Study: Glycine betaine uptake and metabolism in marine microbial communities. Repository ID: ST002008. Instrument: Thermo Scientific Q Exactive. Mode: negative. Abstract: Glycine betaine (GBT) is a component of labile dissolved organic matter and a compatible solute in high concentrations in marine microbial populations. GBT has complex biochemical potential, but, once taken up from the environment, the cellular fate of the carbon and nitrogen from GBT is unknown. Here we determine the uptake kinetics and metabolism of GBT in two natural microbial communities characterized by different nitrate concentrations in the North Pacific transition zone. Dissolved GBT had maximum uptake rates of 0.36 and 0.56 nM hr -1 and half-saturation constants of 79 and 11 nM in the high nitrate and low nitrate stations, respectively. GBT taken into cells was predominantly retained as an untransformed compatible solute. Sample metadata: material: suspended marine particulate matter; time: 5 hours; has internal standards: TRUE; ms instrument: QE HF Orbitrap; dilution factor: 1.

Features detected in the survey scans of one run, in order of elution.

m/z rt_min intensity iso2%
122.0347 6.24 3.7e5 -
110.0347 6.27 3.4e5 -
114.9350 6.29 5.4e5 -
87.0187 6.29 1.1e5 -
126.9969 6.30 9.2e5 -
157.0113 6.30 1.1e5 -
60.8695 6.32 6.8e5 -
114.9350 6.35 5.5e5 -
80.0104 6.35 2.0e5 -
126.9969 6.36 9.3e5 -
61.0270 6.36 3.0e5 -
96.9762 6.36 1.3e5 -
60.9737 6.39 1.5e5 -
188.0922 6.39 9.2e4 -
126.9860 6.41 3.1e5 -
79.9560 6.41 1.4e5 -
115.0389 6.46 1.3e5 -
60.8694 6.49 6.0e5 -
120.0555 6.50 6.1e5 -
87.0075 6.50 1.5e5 -
213.0889 6.50 1.1e5 -
65.0132 6.52 8.7e5 -
92.0241 6.52 8.5e5 -
82.0285 6.52 5.0e5 -
147.0665 6.52 4.2e5 -
186.0778 6.52 4.0e5 -
111.0551 6.52 3.6e5 -
138.0661 6.52 3.4e5 -
162.0776 6.52 2.4e5 -
225.0890 6.52 2.2e5 -
161.0825 6.52 2.1e5 -
200.0934 6.52 1.5e5 -
311.1686 6.52 1.5e5 -
174.0777 6.52 1.3e5 -
165.0184 6.55 1.9e5 -
61.0046 6.55 1.9e5 -
63.9994 6.55 1.5e5 -
72.0078 6.55 1.4e5 -
125.9936 6.56 1.6e5 -
325.1841 6.56 9.9e4 -
60.9829 6.58 1.2e6 -
60.8694 6.58 6.4e5 -
189.0773 6.58 2.6e5 -
89.0231 6.58 1.1e5 -
191.0931 6.58 1.1e5 -
123.9008 6.58 1.1e5 -
172.9570 6.58 1.1e5 -
164.0343 6.60 1.7e5 -
194.9051 6.60 1.6e5 -
61.0269 6.61 2.6e5 -
214.0801 6.63 2.0e5 -
132.0555 6.64 1.1e6 -
65.0132 6.64 9.9e5 -
145.0509 6.64 9.7e5 -
92.0241 6.64 8.5e5 -
60.9827 6.64 7.9e5 -
163.0615 6.64 6.3e5 -
136.0505 6.64 6.2e5 -
130.0399 6.64 6.1e5 -
121.0507 6.64 6.0e5 -
110.0347 6.64 5.8e5 -
81.0445 6.64 5.7e5 -
68.0129 6.64 5.6e5 -
131.0352 6.64 5.2e5 -
133.0509 6.64 4.9e5 -
134.0349 6.64 4.9e5 -
82.0285 6.64 4.8e5 -
157.0509 6.64 4.8e5 -
148.0505 6.64 4.7e5 -
95.0238 6.64 4.7e5 -
122.0347 6.64 4.6e5 -
123.0552 6.64 4.4e5 -
66.0085 6.64 4.3e5 -
171.0667 6.64 4.1e5 -
124.0504 6.64 4.0e5 -
159.0666 6.64 4.0e5 -
177.0773 6.64 3.7e5 -
98.0235 6.64 3.2e5 -
108.0191 6.64 3.1e5 -
162.0663 6.64 2.8e5 -
172.0620 6.64 2.7e5 -
146.0713 6.64 2.6e5 -
107.0238 6.64 2.6e5 -
149.0458 6.64 2.6e5 -
173.0823 6.64 2.5e5 -
135.0665 6.64 2.3e5 -
161.0456 6.64 2.2e5 -
96.0555 6.64 2.2e5 -
134.0713 6.64 2.1e5 -
560.8753 6.64 1.9e5 -
175.0616 6.66 3.1e5 -
108.0554 6.66 1.8e5 -
111.0188 6.66 1.4e5 -
137.0346 6.66 1.2e5 -
141.0003 6.67 1.6e5 -
120.0555 6.69 7.6e5 -
105.0446 6.69 5.8e5 -
118.0399 6.69 5.7e5 -
76.9867 6.69 3.1e5 -
144.0557 6.69 2.4e5 -
90.0085 6.69 2.4e5 -
93.0081 6.69 1.9e5 -
74.0234 6.69 1.5e5 -
61.0164 6.71 1.1e6 -
61.0039 6.72 2.3e5 -
210.0588 6.74 3.1e5 -
60.9786 6.75 3.1e5 -
61.0010 6.77 1.2e6 -
222.7643 6.77 4.4e5 -
96.9588 6.77 1.4e5 -
87.0187 6.78 1.3e5 -
336.3272 6.81 9.8e4 -
228.8969 6.81 8.8e4 -
299.6850 6.83 4.3e5 -
224.7623 6.86 3.0e5 -
61.0268 6.86 2.3e5 -
96.9762 6.86 1.3e5 -
108.0191 6.89 1.2e5 -
72.0078 6.91 1.5e5 -
390.8211 6.92 2.3e5 -
100.0391 6.94 1.4e5 -
128.0341 6.96 5.7e5 -
60.9733 6.96 1.8e5 -
160.8420 6.97 4.1e5 -
162.8400 6.97 2.5e5 -
180.8261 6.99 5.5e5 -
179.8434 6.99 2.7e5 -
87.0186 6.99 1.2e5 -
145.0509 7.02 8.8e5 -
61.0173 7.02 4.6e5 -
171.0666 7.02 4.4e5 -
123.0552 7.02 4.4e5 -
65.9971 7.02 3.4e5 -
122.0348 7.02 2.8e5 -
114.0185 7.02 2.7e5 -
175.0616 7.02 1.8e5 -
97.0394 7.02 1.6e5 -
61.1146 7.03 8.0e5 -
158.8440 7.03 2.4e5 -
176.8487 7.03 1.4e5 -
182.8241 7.05 1.0e6 -
264.7364 7.05 4.4e5 -
169.8487 7.05 2.6e5 -
114.9350 7.07 5.5e5 -
165.0184 7.07 1.3e5 -
392.8192 7.08 2.5e5 -
80.0104 7.08 1.6e5 -
364.6482 7.08 1.3e5 -
61.0164 7.10 7.6e5 -
227.8155 7.10 2.5e5 -
78.9117 7.10 2.1e5 -
219.8972 7.10 1.4e5 -
260.7405 7.11 1.4e5 -
223.8933 7.11 1.4e5 -
107.0351 7.13 1.1e6 -
307.6775 7.13 2.7e5 -
122.0347 7.13 1.9e5 -
60.8694 7.15 7.9e5 -
221.8952 7.15 2.5e5 -
110.0347 7.15 2.3e5 -
147.0665 7.15 2.2e5 -
266.7342 7.15 1.9e5 -
184.8221 7.16 5.2e5 -
262.7384 7.16 4.5e5 -
61.0044 7.16 2.5e5 -
89.0231 7.18 1.4e5 -
368.6478 7.19 1.2e5 -
60.9570 7.23 2.6e5 -
366.6475 7.23 1.4e5 -
96.9762 7.23 1.1e5 -
60.9783 7.24 2.3e5 -
220.7664 7.24 2.0e5 -
146.0236 7.24 1.0e5 -
61.0031 7.26 3.0e5 -
167.8506 7.26 2.3e5 -
107.0238 7.26 1.4e5 -
92.0493 7.27 1.2e5 -
96.0078 7.27 1.1e5 -
305.6791 7.29 8.9e5 -
227.2011 7.29 1.3e5 -
167.0566 7.29 9.0e4 -
115.0389 7.30 1.4e5 -
186.0777 7.32 2.4e5 -
162.0663 7.32 1.8e5 -
193.0498 7.32 1.4e5 -
63.9994 7.34 1.8e5 -
61.0166 7.37 1.1e6 -
163.0616 7.37 2.8e5 -
181.8414 7.37 2.5e5 -
300.6844 7.38 3.7e5 -
80.0104 7.38 1.5e5 -
358.8731 7.45 2.0e5 -
310.6740 7.46 1.5e5 -
116.9332 7.48 2.2e5 -
218.8955 7.48 2.1e5 -
61.9981 7.48 2.0e5 -
356.8754 7.48 2.0e5 -
61.0096 7.48 1.7e5 -
306.6779 7.49 1.1e6 -
302.6824 7.49 1.0e6 -
